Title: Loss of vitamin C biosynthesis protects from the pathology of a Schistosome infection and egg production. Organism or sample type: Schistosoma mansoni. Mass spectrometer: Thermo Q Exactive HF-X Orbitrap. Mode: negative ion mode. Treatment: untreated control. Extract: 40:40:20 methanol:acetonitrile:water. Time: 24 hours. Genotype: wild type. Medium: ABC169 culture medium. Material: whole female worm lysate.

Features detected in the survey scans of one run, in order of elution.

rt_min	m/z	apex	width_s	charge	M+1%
5.56	307.112	3.1e6	12	-	-
5.56	95.980	2.4e6	14	-	-
5.56	92.051	1.2e6	8	-	-
5.56	176.984	7.5e5	10	-	-
5.56	149.047	3.9e5	20	-	-
5.58	447.090	2.1e6	9	1	17
5.58	371.036	1.9e6	10	-	-
5.58	229.135	9.4e5	16	-	-
5.58	103.040	6.6e5	38	-	-
5.58	313.071	6.1e5	10	-	-
5.60	325.071	8.6e5	11	-	-
5.60	136.011	8.5e5	11	-	-
5.62	308.116	7.3e5	10	-	-
5.62	120.038	5.7e5	112	-	-
5.62	241.217	4.1e5	15	-	-
5.62	199.134	2.5e5	15	-	-
5.64	319.095	2.2e6	11	-	-
5.64	124.040	9.2e5	216	-	-
5.64	311.056	6.8e5	8	-	-
5.64	335.069	6.6e5	11	-	-
5.64	316.071	3.8e5	6	-	-
5.64	165.075	2.1e5	12	-	-
5.66	237.081	9.4e5	10	-	-
5.66	127.001	4.8e5	9	-	-
5.66	281.099	2.5e5	14	-	-
5.66	109.041	2.3e5	17	-	-
5.68	239.098	8.7e5	15	-	-
5.68	168.836	6.7e5	7	-	-
5.68	142.020	3.9e5	12	-	-
5.68	93.973	2.3e5	8	-	-
5.70	170.833	8.2e5	7	-	-
5.70	237.061	5.2e5	12	-	-
5.70	259.074	5.0e5	10	-	-
5.70	125.899	2.5e5	14	-	-
5.71	114.020	3.9e5	14	-	-
5.71	281.249	2.8e5	76	-	-
5.73	513.146	2.3e6	15	1	21
5.73	79.957	1.5e6	7	-	-
5.73	498.175	1.2e6	12	-	-
5.73	238.099	5.6e5	11	-	-
